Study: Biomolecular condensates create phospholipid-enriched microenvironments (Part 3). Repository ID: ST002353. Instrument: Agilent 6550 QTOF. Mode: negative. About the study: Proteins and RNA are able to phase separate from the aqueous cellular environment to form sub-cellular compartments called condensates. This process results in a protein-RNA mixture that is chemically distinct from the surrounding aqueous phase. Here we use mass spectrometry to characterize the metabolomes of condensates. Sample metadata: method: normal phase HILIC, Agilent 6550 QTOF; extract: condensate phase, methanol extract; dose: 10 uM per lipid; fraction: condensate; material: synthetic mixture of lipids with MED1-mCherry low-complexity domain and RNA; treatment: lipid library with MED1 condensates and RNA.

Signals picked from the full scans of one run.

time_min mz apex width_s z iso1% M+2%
2.74 334.979 7.8e4 9 - - -
2.74 351.008 7.3e4 12 1 17 29
2.74 224.059 7.3e4 13 - - -
2.74 226.048 5.8e4 16 - - -
2.75 166.985 2.9e5 12 1 6 11
2.75 188.982 1.2e5 8 - - -
2.75 230.965 1.1e5 10 - - -
2.75 288.021 7.9e4 11 - - -
2.77 264.952 1.3e6 9 1 6 13
2.77 1143.585 2.1e5 3 1 54 -
2.77 400.954 1.8e5 6 1 13 24
2.77 220.988 8.2e4 7 - - -
2.77 1065.624 7.1e4 16 1 59 -
2.77 238.981 5.7e4 6 - - -
2.79 248.081 1.1e6 8 2 27 -
2.79 863.380 9.4e5 5 1 39 11
2.79 241.073 2.0e5 16 2 28 -
2.79 249.080 1.4e5 14 2 21 -
2.79 138.985 1.0e5 51 - - -
2.79 1013.592 7.5e4 17 1 54 -
2.79 142.983 6.4e4 4 - - -
2.79 234.065 6.2e4 12 - - -
2.80 789.257 1.3e5 20 1 39 19
2.80 255.088 8.7e4 17 2 25 -
2.80 332.174 8.3e4 64 2 39 -
2.82 89.025 1.0e5 24 - - -
2.85 130.956 6.7e4 26 - - -
2.85 138.020 6.0e4 28 - - -
2.87 326.031 2.4e5 64 - - -
2.89 344.048 6.0e5 13 1 13 10
2.89 200.987 4.5e5 12 1 10 5
2.90 234.005 1.6e5 66 - - -
2.97 402.083 9.5e5 17 1 15 7
2.97 109.992 1.8e5 17 - - -
2.98 277.057 3.6e5 23 1 11 -
2.98 205.072 1.1e5 37 - - -
3.05 248.974 1.3e6 218 - - -
3.10 61.988 6.3e4 169 - - -
3.12 105.019 9.4e4 16 - - -
3.30 391.009 3.9e5 77 - - -
3.33 384.977 1.2e5 25 - - -
3.33 144.997 7.7e4 34 - - -
3.35 168.983 9.8e4 11 - - -
3.40 194.995 7.4e4 12 - - -
3.42 315.041 1.8e5 136 1 15 -
3.46 392.010 8.6e4 167 1 38 -
3.55 116.929 1.1e5 135 - - -
3.65 232.980 1.0e5 18 - - -
3.66 94.995 6.8e4 212 - - -
3.66 235.098 6.7e4 18 - - -
3.78 102.020 6.1e4 13 - - -
3.81 125.001 1.4e5 13 - - -
3.83 167.002 1.1e5 29 - - -
4.03 112.986 3.2e5 346 - - -
4.08 112.938 5.0e5 26 - - -
4.08 473.033 6.2e4 105 - - -
4.09 68.996 6.6e4 345 - - -
4.13 152.987 1.9e6 42 1 4 5
4.13 445.076 1.6e5 36 1 19 -
4.13 405.027 1.4e5 23 - - -
4.13 155.000 5.9e4 41 - - -
4.13 160.936 5.6e4 74 - - -
4.14 123.044 1.9e5 160 - - -
4.19 145.540 1.3e5 157 - - -
4.21 145.039 1.2e6 122 - - -
4.52 444.129 8.3e4 24 - - -
4.52 152.039 6.3e4 26 - - -
4.64 294.091 6.3e4 302 - - -
4.67 291.086 2.3e7 325 1 17 3
4.67 194.049 1.2e5 18 - - -
4.69 292.156 2.4e5 67 - - -
4.69 247.093 8.7e4 312 - - -
5.27 167.002 8.3e4 26 - - -
5.35 496.268 1.5e5 18 1 25 -
5.35 788.358 1.0e5 18 1 33 -
5.43 714.507 8.9e4 20 1 46 25
5.50 688.491 6.8e4 20 1 42 -
5.53 341.109 9.0e4 22 - - -
5.55 152.987 2.5e6 21 1 4 5
5.55 155.001 1.2e5 16 - - -
5.55 182.997 8.5e4 31 - - -
5.57 445.077 2.5e5 21 1 17 -
5.70 405.027 1.0e5 64 - - -
5.73 112.938 2.7e5 79 - - -
5.85 496.267 1.6e5 13 1 24 -
5.85 788.358 1.1e5 13 1 36 -
6.09 138.972 2.3e5 19 - - -
6.14 144.995 6.2e4 153 - - -
6.34 292.156 2.0e5 7 - - -
6.38 208.065 7.7e4 8 - - -
6.66 606.158 8.4e4 136 - - -
6.82 389.049 9.6e4 81 - - -
6.91 605.156 3.3e5 135 - - -
6.96 273.073 7.5e4 298 - - -
7.00 292.156 2.2e5 72 - - -
7.15 335.048 1.2e6 16 1 11 2
7.15 315.041 3.4e5 67 1 12 -
7.17 161.021 2.7e5 19 - - -
7.32 452.278 1.5e5 10 1 25 -
7.40 147.030 1.1e5 13 - - -
7.40 368.983 9.6e4 17 - - -
7.40 184.995 7.5e4 15 - - -
7.52 171.067 3.5e5 13 1 9 -
7.62 351.050 1.6e5 114 - - -
7.68 369.060 1.3e5 109 - - -
7.78 386.033 6.1e4 10 - - -
7.80 333.057 1.5e5 12 - - -
7.82 466.293 5.7e4 10 - - -
7.85 361.127 1.3e5 11 - - -
7.85 251.117 1.1e5 14 - - -
7.87 187.098 2.6e5 9 1 11 -
7.87 173.046 5.7e4 10 - - -
7.88 209.013 6.6e4 10 - - -
7.90 291.153 1.1e6 13 - - -
7.91 216.985 5.3e5 13 1 7 11
7.91 192.088 2.6e5 9 - - -
7.93 135.012 9.6e4 13 - - -
7.96 205.072 7.4e4 21 - - -
7.98 117.020 1.7e5 9 - - -
7.98 130.998 6.0e4 12 - - -
7.98 161.045 5.8e4 12 - - -
8.00 241.108 5.8e4 217 - - -
8.01 389.005 3.3e5 29 1 13 -
8.03 373.009 1.8e5 30 1 16 -
8.05 253.039 5.8e4 9 - - -
8.08 174.041 5.4e5 14 1 8 -
8.10 313.065 1.9e5 134 1 15 -
8.10 127.076 6.0e4 29 - - -
8.11 171.067 5.5e5 29 1 9 -
8.11 116.035 5.8e4 17 - - -
8.13 160.026 8.5e5 15 - - -
8.13 405.154 1.2e5 10 1 20 -
8.15 210.992 8.2e4 9 - - -
8.18 191.056 1.6e5 9 - - -
8.21 133.015 3.0e6 12 1 4 1
8.21 236.989 3.5e5 13 1 11 7
8.23 155.002 2.5e5 99 1 9 -
8.23 115.004 1.3e5 12 - - -
8.23 235.992 9.8e4 13 - - -
8.23 122.976 6.2e4 9 - - -
8.28 225.008 7.3e4 15 - - -
8.29 172.958 1.6e5 83 - - -
8.29 136.992 9.0e4 9 - - -
8.31 272.089 2.3e5 16 1 20 -
8.31 288.950 1.5e5 13 - - -
8.31 295.140 1.2e5 10 1 17 -
8.31 292.946 1.2e5 55 - - -
8.31 147.030 8.8e4 9 - - -
8.31 209.012 6.1e4 10 - - -
8.33 232.925 4.7e5 61 - - -
8.33 88.988 2.8e5 14 - - -
8.33 310.902 1.4e5 42 1 21 19
8.33 253.037 5.6e4 9 - - -
8.34 292.892 1.8e5 49 - - -
8.34 233.925 8.0e4 58 - - -
8.36 234.923 6.6e4 60 1 15 -
8.38 190.036 1.0e6 8 1 7 2
8.38 176.057 1.5e5 13 1 8 -
8.38 449.179 1.0e5 8 1 17 -
8.43 511.819 1.3e5 16 2 59 -
8.46 389.051 2.2e6 12 1 12 6
8.46 117.020 1.0e5 23 - - -
8.48 370.055 6.8e4 12 - - -
8.49 792.576 4.8e5 13 1 48 13
8.51 830.521 1.6e5 11 1 44 16
8.51 173.082 9.3e4 13 - - -
8.53 194.926 1.5e5 9 - - -
8.53 176.935 1.4e5 12 - - -
8.53 194.906 1.4e5 75 - - -
8.53 98.957 1.4e5 14 - - -
8.54 96.960 3.4e6 13 - - -
8.54 174.938 1.8e6 12 - - -
8.54 252.915 1.4e5 13 - - -
8.54 175.937 1.1e5 12 - - -
8.54 196.976 1.1e5 8 - - -
8.54 417.075 7.1e4 23 - - -
8.56 329.029 9.8e4 9 - - -
8.56 246.940 7.7e4 55 - - -
8.59 116.928 8.9e4 67 - - -
8.59 130.945 8.8e4 84 - - -
8.61 718.397 2.2e5 8 1 34 12
8.61 115.921 1.3e5 81 - - -
8.61 360.035 1.1e5 5 - - -
8.61 231.062 7.1e4 11 - - -
8.61 708.481 6.9e4 11 1 43 -
8.63 178.072 1.6e5 16 1 10 -
8.63 493.205 1.3e5 8 1 21 -
8.63 241.144 1.3e5 66 1 15 -
8.63 455.757 1.0e5 7 2 50 -
8.63 185.082 9.3e4 39 1 11 -
8.63 339.123 7.4e4 7 1 15 -
8.63 61.988 6.5e4 19 - - -
8.64 255.233 2.6e5 105 1 18 -
8.64 283.264 2.4e5 287 1 22 -
8.64 239.129 1.1e5 22 - - -
8.64 227.202 8.2e4 85 - - -
8.64 277.181 6.3e4 62 1 21 -
8.66 223.134 5.3e5 20 1 14 -
8.66 339.166 9.8e4 13 1 15 -
8.66 193.088 6.0e4 56 1 15 -
8.71 262.069 4.1e6 9 1 9 2
8.71 218.078 1.6e5 10 1 9 -
8.71 243.087 1.3e5 8 1 15 -
8.84 1033.988 4.1e5 73 1 21 4
8.91 132.031 9.8e5 13 1 4 -
8.91 176.057 8.1e4 10 1 10 -
8.91 88.040 5.9e4 15 - - -
8.92 680.451 6.0e6 23 1 36 8
8.92 1301.886 1.8e5 22 1 78 30
8.92 683.451 9.5e4 23 1 18 -
8.96 203.067 1.6e5 11 - - -
8.97 233.155 4.6e5 14 1 17 2
8.97 218.078 1.2e5 22 - - -
8.97 537.231 5.8e4 13 - - -
8.99 223.134 5.9e5 18 1 14 -
8.99 568.325 7.2e4 9 1 30 -
8.99 193.087 6.5e4 30 1 15 -
9.01 255.233 2.8e5 28 1 17 -
9.01 283.264 2.7e5 28 1 21 -
9.01 239.129 1.3e5 10 1 15 -
9.01 185.082 1.2e5 25 1 10 -
9.01 323.187 1.1e5 28 1 22 -
9.01 227.202 8.9e4 28 1 18 -
9.01 277.181 7.2e4 26 1 21 -
9.01 269.248 6.0e4 29 1 20 -
9.02 309.171 4.8e5 26 1 19 -
9.02 293.176 2.1e5 25 1 17 -
9.02 383.192 1.8e5 8 1 16 5
9.02 61.988 8.3e4 12 - - -
9.02 131.035 7.7e4 21 - - -
9.02 352.063 7.3e4 8 1 21 13
9.02 718.397 7.1e4 17 1 40 13
9.04 59.014 1.8e6 80 - - -
9.04 241.144 1.5e5 25 1 15 -
9.04 145.050 8.1e4 9 - - -
9.06 115.921 1.5e5 23 - - -
9.06 130.945 9.8e4 23 - - -
9.06 581.257 9.0e4 14 1 28 -
9.06 331.080 7.8e4 8 1 15 -
9.06 455.756 7.0e4 17 2 47 -
9.07 352.997 1.6e5 11 1 19 55
9.07 356.994 5.7e4 11 - - -
9.09 248.973 5.4e5 71 - - -
9.09 794.433 1.0e5 9 2 91 -
9.11 483.717 2.6e5 10 2 56 -
9.11 484.716 1.5e5 10 2 47 -
9.11 968.439 1.2e5 9 1 53 51
9.12 174.938 1.0e6 10 - - -
9.12 360.035 8.8e4 11 - - -
9.12 176.935 8.1e4 10 - - -
9.12 175.937 6.3e4 10 - - -
9.12 248.073 5.9e4 12 - - -
9.14 96.960 1.6e6 12 - - -
9.14 347.003 7.8e5 11 1 18 41
9.14 389.050 1.7e5 10 1 14 10
9.14 172.998 1.2e5 12 2 14 -
9.14 98.957 6.6e4 12 - - -
9.15 315.041 4.1e5 15 1 14 -
9.15 335.048 3.7e5 13 - - -
9.15 343.995 2.0e5 15 1 17 -
9.15 340.001 1.4e5 15 1 29 -
9.15 252.915 8.7e4 12 - - -
9.15 389.006 7.6e4 12 1 18 50
9.17 194.906 1.7e5 14 - - -
9.17 373.009 1.1e5 14 1 19 11
9.19 291.084 5.8e6 19 1 10 2
9.21 155.002 2.6e5 30 1 8 7
9.21 188.057 2.2e5 8 1 8 -
9.22 319.115 8.8e5 24 1 13 3
9.22 243.088 6.2e5 7 1 13 -
9.22 232.925 5.0e5 19 - - -
9.22 292.892 2.2e5 15 - - -
9.22 172.958 1.7e5 27 - - -
9.22 310.902 1.6e5 16 1 23 17
9.22 116.928 1.1e5 19 - - -
9.22 246.940 1.0e5 19 - - -
9.22 221.067 1.0e5 7 - - -
9.22 233.925 8.5e4 19 - - -
9.22 234.922 7.5e4 19 - - -
9.22 336.898 6.5e4 10 1 22 17
9.24 427.218 2.1e5 8 1 20 -
9.24 330.094 1.3e5 11 1 18 -
9.24 170.082 1.1e5 20 - - -
9.24 292.945 1.0e5 19 1 19 -
9.24 157.062 9.9e4 10 - - -
9.24 596.356 8.3e4 9 1 32 -
9.24 216.994 6.2e4 8 - - -
9.25 375.106 7.7e4 8 - - -
9.27 162.077 1.6e5 8 - - -
9.27 214.072 1.6e5 6 - - -
9.27 229.072 9.4e4 7 - - -
9.27 403.066 7.2e4 6 - - -
9.27 88.988 6.3e4 23 - - -
9.27 100.934 5.7e4 22 - - -
9.32 367.118 1.5e5 7 - - -
9.35 289.115 7.6e4 12 - - -
9.39 305.101 2.0e7 30 1 14 2
9.39 273.073 1.8e5 37 - - -
9.40 568.326 5.1e6 17 1 29 5
9.40 1077.638 3.7e5 14 1 55 19
9.42 1170.670 9.7e4 12 2 126 -
9.42 191.020 6.9e4 13 - - -
9.47 814.411 3.1e5 14 1 39 10
9.47 916.014 1.1e5 13 2 93 -
9.47 494.288 6.0e4 18 - - -
9.52 661.358 7.5e4 18 2 65 -
9.54 611.205 8.1e4 24 - - -
9.54 639.345 8.0e4 9 2 68 -
9.55 384.689 8.1e4 9 2 42 -
9.57 261.074 3.4e6 15 1 12 2
9.57 909.007 6.4e4 8 2 94 -
9.59 654.350 2.0e5 8 2 63 -
9.60 383.076 7.4e4 20 - - -
9.62 399.695 4.7e5 10 2 42 -
9.62 800.395 1.0e5 11 1 38 -
9.63 405.024 1.7e5 17 1 25 10
9.65 403.065 1.5e5 12 1 15 -
9.67 291.085 1.5e7 13 1 11 2
9.67 389.050 1.6e5 8 1 14 -
9.67 145.039 1.6e5 10 - - -
9.67 391.009 9.0e4 10 1 25 -
9.67 369.060 6.9e4 10 - - -
9.67 680.450 6.6e4 18 1 38 -
9.68 351.049 8.2e4 11 - - -
9.68 315.041 7.6e4 12 - - -
9.70 232.925 2.5e5 13 - - -
9.70 96.960 2.1e5 14 - - -
9.70 174.938 1.8e5 13 - - -
9.70 194.906 9.6e4 11 - - -
9.70 292.892 7.2e4 11 - - -
9.70 335.046 5.9e4 11 - - -
9.77 115.921 1.4e5 33 - - -
9.77 100.934 5.8e4 33 - - -
9.78 581.205 1.4e5 7 1 24 -
9.78 388.066 1.4e5 7 - - -
9.78 130.945 9.3e4 33 - - -
9.78 390.026 7.3e4 7 - - -
9.78 603.187 6.2e4 6 - - -
9.80 290.101 1.6e7 10 - - -
9.82 1076.537 5.9e4 6 1 75 -
9.83 215.068 8.7e5 10 1 9 -
9.83 112.986 2.8e5 35 - - -
9.83 88.988 6.0e4 31 - - -
9.85 785.431 2.3e5 8 - - -
9.85 392.213 1.3e5 9 - - -
9.87 171.067 2.8e5 25 1 9 -
9.87 710.399 1.8e5 8 1 36 -
9.87 241.145 1.6e5 25 - - -
9.87 117.019 1.2e5 12 - - -
9.88 639.879 1.3e5 9 - - -
9.88 602.363 6.9e4 8 2 67 -
9.90 887.545 7.7e4 8 - - -
9.90 99.009 5.7e4 39 - - -
9.92 569.356 1.6e5 9 1 31 -
9.92 185.082 1.1e5 17 1 12 -
9.93 800.430 7.2e4 19 1 41 -
9.98 61.988 6.0e4 20 - - -
10.00 307.081 8.2e5 10 1 12 -
10.02 319.115 1.8e5 16 1 14 -
10.02 116.928 6.9e4 11 - - -
10.02 405.071 6.4e4 8 - - -
10.03 232.925 1.6e5 10 - - -
10.13 1049.680 4.2e5 12 1 54 17
10.15 554.347 5.6e6 13 1 27 5
10.15 480.309 7.3e4 24 - - -
10.20 1135.704 1.8e5 10 2 119 -
10.20 1383.370 5.8e4 10 2 160 -
10.21 888.039 4.4e5 10 2 102 -
10.23 640.372 1.0e6 10 2 59 -
10.26 392.705 1.7e6 14 2 34 -
10.30 786.417 5.9e5 13 1 36 10
10.30 403.690 1.2e5 9 2 46 -
10.31 808.386 7.8e4 8 1 52 -
10.33 313.054 3.6e5 9 1 25 19
10.33 1078.506 1.4e5 14 1 49 -
10.33 156.023 6.2e4 11 - - -
10.35 605.145 1.8e5 14 1 38 21
10.40 171.068 7.9e4 14 - - -
10.41 391.009 1.5e5 11 1 23 -
10.41 351.050 1.3e5 15 - - -
10.41 389.050 1.2e5 10 - - -
10.41 369.060 9.5e4 16 - - -
10.41 115.921 6.6e4 11 - - -
10.51 329.031 9.2e5 11 1 11 -
10.53 659.067 1.0e5 9 - - -
10.54 621.122 7.3e5 14 1 23 6
10.54 164.012 4.6e5 13 2 12 -
10.56 951.159 4.3e5 9 1 34 12
10.56 1281.195 9.6e4 7 1 46 -
10.58 913.213 7.1e5 11 1 36 11
10.63 1010.207 7.0e4 6 - - -
10.64 972.261 1.8e5 8 1 37 -
10.64 680.169 9.5e4 6 - - -
10.73 292.157 4.8e5 21 - - -
10.74 605.156 2.6e5 9 1 25 -
10.76 292.088 7.9e6 43 1 17 2
10.78 247.094 1.8e5 32 - - -
10.81 145.039 5.9e5 12 - - -
10.81 123.044 1.3e5 11 - - -
10.81 145.540 8.0e4 10 - - -
